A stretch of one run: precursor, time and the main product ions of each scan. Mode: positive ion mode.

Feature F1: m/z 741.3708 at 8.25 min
#m/z	relative abundance (%)
119.0847	22
219.1623	8
377.0575	12
455.1045	27
456.0951	9
495.1379	33
573.1769	100
574.1813	22
575.1812	12
741.3643	42

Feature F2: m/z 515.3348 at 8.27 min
#m/z	relative abundance (%)
115.0749	1
138.0943	2
195.0959	2
195.1420	5
311.1277	1
347.2575	1
361.1940	2
469.3364	2
513.3638	3
515.3351	100

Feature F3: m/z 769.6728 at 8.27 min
#m/z	relative abundance (%)
164.9846	9
179.0005	22
194.9966	12
197.0110	7
213.0086	6
229.0008	7
431.1870	5
432.1851	6
435.2767	6
769.6747	100

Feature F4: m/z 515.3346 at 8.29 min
#m/z	relative abundance (%)
235.0504	17
289.1956	4
291.1139	24
347.1759	74
403.2373	24
444.2728	6
459.2982	100
460.3019	5
513.3667	4
515.3350	30

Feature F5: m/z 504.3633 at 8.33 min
#m/z	relative abundance (%)
83.0596	36
377.1832	80
424.3492	34
433.2611	55
445.3264	84
459.3013	57
489.3119	100
490.3119	34
502.3888	33
504.3598	36

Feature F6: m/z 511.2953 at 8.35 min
#m/z	relative abundance (%)
87.0544	21
88.0433	10
183.0576	9
283.1616	12
286.0535	22
303.0948	11
445.3320	9
470.3073	38
493.4081	12
511.2961	100

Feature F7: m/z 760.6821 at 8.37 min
#m/z	relative abundance (%)
99.0754	12
167.1468	10
195.1387	64
255.1597	31
338.3387	83
338.3781	10
423.3504	100
424.3488	38
425.3603	28
602.4803	15

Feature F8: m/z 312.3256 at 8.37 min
#m/z	relative abundance (%)
111.1154	7
137.1350	7
163.1488	5
171.0533	5
177.1670	6
180.1706	6
229.2195	5
290.9887	6
310.3018	7
312.3302	100

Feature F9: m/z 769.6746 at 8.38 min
#m/z	relative abundance (%)
164.9858	6
179.0016	22
180.9795	7
194.9959	14
197.0092	5
210.9842	7
213.0087	7
214.9870	7
228.9971	6
769.6746	100

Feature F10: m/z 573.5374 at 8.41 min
#m/z	relative abundance (%)
123.1198	9
177.0862	4
500.4434	16
501.4470	11
502.4704	10
530.2645	4
570.3840	5
570.4495	5
571.4000	21
573.5361	100

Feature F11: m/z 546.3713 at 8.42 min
#m/z	relative abundance (%)
263.0817	32
319.1461	41
320.1483	9
375.2077	87
376.2066	12
431.2642	43
432.2731	18
487.3338	100
488.3372	48
509.3126	19

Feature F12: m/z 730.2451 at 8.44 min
#m/z	relative abundance (%)
101.0710	48
217.0977	36
281.0538	70
353.2939	47
446.1204	34
496.4366	44
668.1785	46
727.5424	41
728.5815	56
730.2484	100

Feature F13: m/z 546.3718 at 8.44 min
#m/z	relative abundance (%)
120.9951	35
239.1987	43
241.2130	19
307.1920	79
309.1874	19
375.2182	34
431.2657	29
487.3379	100
509.3180	33
529.3903	21

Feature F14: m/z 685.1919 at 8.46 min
#m/z	relative abundance (%)
207.0312	29
224.0669	40
267.0018	28
341.0175	34
355.0711	100
356.0797	37
371.1072	94
372.0967	29
429.0929	63
445.1274	39

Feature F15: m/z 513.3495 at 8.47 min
#m/z	relative abundance (%)
109.1000	29
137.1313	36
207.2105	23
233.2340	24
341.3067	24
401.2251	24
457.2766	48
511.3430	52
511.3961	48
513.3553	100

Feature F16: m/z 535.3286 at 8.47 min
#m/z	relative abundance (%)
156.1648	23
282.2788	52
283.1761	21
337.2672	21
391.2439	21
480.2480	21
533.2927	25
533.3317	34
533.4962	21
535.3361	100

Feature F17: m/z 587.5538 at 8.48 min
#m/z	relative abundance (%)
123.1165	23
449.4073	8
450.4469	8
498.2785	10
514.4573	29
584.4207	8
585.3287	7
585.3898	7
585.5463	10
587.5523	100

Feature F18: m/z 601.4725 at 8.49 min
#m/z	relative abundance (%)
99.0666	16
101.0721	24
220.0310	12
222.1297	12
235.2382	12
253.2536	14
283.0712	12
303.0330	20
599.5439	13
601.4761	100

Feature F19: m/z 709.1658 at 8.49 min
#m/z	relative abundance (%)
127.0371	25
245.1580	26
291.2284	28
329.1279	29
333.1912	22
441.3239	25
647.4335	45
648.4169	44
707.1686	59
709.1669	100

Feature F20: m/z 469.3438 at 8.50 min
#m/z	relative abundance (%)
189.0290	5
227.0830	9
245.0901	15
283.1439	8
301.1550	67
302.1598	8
303.1566	4
369.2776	4
467.3541	5
469.3477	100

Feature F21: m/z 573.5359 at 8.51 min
#m/z	relative abundance (%)
123.1147	16
177.0886	4
434.4005	6
436.4120	5
500.4441	21
501.4544	8
502.4615	12
503.4659	5
519.4345	4
573.5364	100

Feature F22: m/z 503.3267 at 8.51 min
#m/z	relative abundance (%)
125.0869	49
213.0181	42
251.0494	69
295.1777	45
307.1038	47
378.2409	40
391.1988	53
447.2545	100
501.3815	62
503.3341	55

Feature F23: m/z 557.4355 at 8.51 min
#m/z	relative abundance (%)
163.0785	47
176.1114	43
188.9808	50
191.1862	48
208.1394	54
251.0437	71
360.3106	48
449.3594	100
486.4339	46
525.4113	55

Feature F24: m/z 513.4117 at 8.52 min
#m/z	relative abundance (%)
142.9337	30
155.1750	26
176.0695	35
241.0541	26
293.1927	29
319.1857	30
329.1743	34
497.4616	26
511.3339	39
513.4133	100

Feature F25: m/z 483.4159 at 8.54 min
#m/z	relative abundance (%)
151.1086	7
181.0724	8
184.2050	14
236.2001	8
256.2290	9
315.2273	7
442.2975	7
466.4026	8
481.3359	15
483.4155	100

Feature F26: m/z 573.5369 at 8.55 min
#m/z	relative abundance (%)
123.1123	7
345.1577	11
434.4054	7
436.4124	7
500.4504	21
501.4483	12
502.4647	19
513.3415	11
535.3257	9
573.5345	100

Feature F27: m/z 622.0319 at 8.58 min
#m/z	relative abundance (%)
113.0699	7
124.0748	7
269.9379	10
274.9352	9
289.1337	7
325.2455	8
413.3231	7
541.0104	11
581.3700	9
622.0247	100

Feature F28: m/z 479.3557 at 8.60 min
#m/z	relative abundance (%)
111.1139	7
183.0805	9
221.1367	34
222.1440	8
239.1476	18
240.1451	6
293.1656	6
441.2957	7
477.3586	6
479.3551	100

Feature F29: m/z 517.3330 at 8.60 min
#m/z	relative abundance (%)
125.1345	8
183.0424	7
199.1474	6
242.0116	6
257.1923	9
287.2222	29
288.2268	10
499.4503	7
515.4427	16
517.3332	100

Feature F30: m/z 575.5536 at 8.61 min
#m/z	relative abundance (%)
123.1186	14
268.2262	5
436.4138	6
500.4446	16
501.4535	8
502.4572	14
513.3521	6
514.3541	5
573.5344	46
575.5482	100

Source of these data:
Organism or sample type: Homo sapiens
Instrument: maXis
Material: saliva
Clinical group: healthy, caries free
Method: C18 reverse phase, ESI positive, maXis
Extract: methanol-water (4:1)
Dentition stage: Mixed
Project: Children Saliva
Accession: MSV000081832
